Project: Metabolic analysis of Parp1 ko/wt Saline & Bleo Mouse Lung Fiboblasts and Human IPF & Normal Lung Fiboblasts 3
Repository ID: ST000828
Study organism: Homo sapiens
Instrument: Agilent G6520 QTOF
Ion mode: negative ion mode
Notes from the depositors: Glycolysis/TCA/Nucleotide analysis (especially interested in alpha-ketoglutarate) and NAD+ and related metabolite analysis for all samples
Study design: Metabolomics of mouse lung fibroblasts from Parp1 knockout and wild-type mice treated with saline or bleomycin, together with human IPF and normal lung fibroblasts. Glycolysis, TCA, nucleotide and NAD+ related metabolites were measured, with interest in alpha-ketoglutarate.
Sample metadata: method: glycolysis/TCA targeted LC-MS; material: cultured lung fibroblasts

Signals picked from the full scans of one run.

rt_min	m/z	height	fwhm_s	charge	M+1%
20.58	209.934	1.0e3	27	-	-
20.58	366.885	4.7e2	23	-	-
20.62	470.254	6.9e2	16	-	-
20.62	433.288	5.8e2	10	-	-
20.63	332.914	9.8e2	45	-	-
20.63	285.100	8.7e2	23	-	-
20.65	241.214	7.4e2	8	-	-
20.65	380.904	7.1e2	29	-	-
20.65	305.017	5.4e2	12	-	-
20.65	978.984	4.6e2	8	-	-
20.66	433.295	4.7e2	10	-	-
20.66	195.902	4.7e2	16	-	-
20.68	195.907	5.0e2	6	-	-
20.70	364.890	7.6e2	15	-	-
20.70	121.028	6.9e2	11	-	-
20.70	331.919	6.7e2	11	-	-
20.71	259.920	8.4e2	24	-	-
20.71	171.137	7.0e2	25	-	-
20.71	489.278	6.2e2	43	-	-
20.71	255.823	5.4e2	6	-	-
20.73	116.969	9.8e2	17	-	-
20.73	287.912	7.9e2	37	-	-
20.75	440.870	6.4e2	6	-	-
20.75	360.969	5.6e2	11	-	-
20.75	276.928	5.6e2	8	-	-
20.76	332.917	8.1e2	5	-	-
20.76	372.969	6.0e2	7	-	-
20.76	129.090	5.6e2	28	-	-
20.80	276.931	6.3e2	18	-	-
20.80	329.922	5.5e2	9	-	-
20.80	331.916	5.2e2	13	-	-
20.81	249.035	1.1e3	28	-	-
20.81	235.175	6.3e2	13	-	-
20.81	193.050	5.6e2	5	-	-
20.81	176.985	5.4e2	24	-	-
20.81	176.893	5.1e2	10	-	-
20.83	313.906	6.9e2	22	-	-
20.83	517.036	5.3e2	9	-	-
20.85	289.909	5.0e2	11	-	-
20.86	196.904	5.5e2	38	-	-
20.88	208.071	4.7e2	5	-	-
20.88	433.289	4.6e2	16	-	-
20.90	292.889	1.1e3	72	-	-
20.90	426.020	6.9e2	12	-	-
20.90	300.010	4.9e2	12	-	-
20.91	195.905	5.8e2	9	-	-
20.93	372.968	7.6e2	9	-	-
20.93	364.886	7.5e2	18	-	-
20.93	792.099	5.2e2	12	-	-
20.93	728.145	5.1e2	19	-	-
20.95	193.054	7.7e2	12	-	-
20.95	176.981	4.8e2	17	-	-
20.96	310.901	6.2e2	38	-	-
20.96	260.916	6.0e2	20	-	-
20.96	882.018	5.9e2	56	-	-
20.96	227.200	5.4e2	10	-	-
20.96	121.031	4.9e2	10	-	-
20.98	388.549	6.2e2	8	-	-
21.00	285.097	7.4e2	10	-	-
21.00	388.542	7.2e2	12	-	-
21.00	832.070	6.9e2	13	-	-
21.00	395.546	6.9e2	13	-	-
21.00	184.985	6.1e2	9	-	-
21.00	306.073	5.2e2	15	-	-
21.00	310.895	5.2e2	10	-	-
21.00	488.282	5.2e2	19	-	-
21.01	115.076	8.3e2	6	-	-
21.01	414.543	7.3e2	17	-	-
21.01	811.120	5.9e2	17	-	-
21.01	433.536	5.6e2	12	-	-
21.01	940.004	4.7e2	29	-	-
21.05	134.045	9.3e2	30	-	-
21.05	371.538	6.3e2	6	-	-
21.05	130.087	5.0e2	25	-	-
21.06	209.936	7.5e2	18	-	-
21.06	798.091	6.6e2	18	-	-
21.06	414.872	4.9e2	16	-	-
21.06	433.296	4.9e2	18	-	-
21.06	152.933	4.8e2	8	-	-
21.08	534.806	5.7e2	36	-	-
21.10	372.969	6.5e2	25	-	-
21.10	241.217	5.7e2	49	-	-
21.11	208.069	6.0e2	9	-	-
21.11	294.994	5.2e2	12	-	-
21.11	184.981	4.6e2	6	-	-
21.13	305.024	5.1e2	9	-	-
21.15	116.969	8.2e2	35	-	-
21.15	121.033	7.4e2	9	-	-
21.15	284.268	7.2e2	19	-	-
21.15	176.980	6.2e2	17	-	-
21.15	211.932	5.6e2	8	-	-
21.16	196.905	5.4e2	25	-	-
21.16	444.236	4.7e2	13	-	-
21.16	999.022	4.6e2	10	-	-
21.20	635.355	4.7e2	61	-	-
21.21	119.134	1.1e3	46	-	-
21.21	259.919	8.9e2	8	-	-
21.23	310.904	6.9e2	17	-	-
21.24	766.097	9.8e2	24	1	37
21.24	285.098	8.8e2	22	-	-
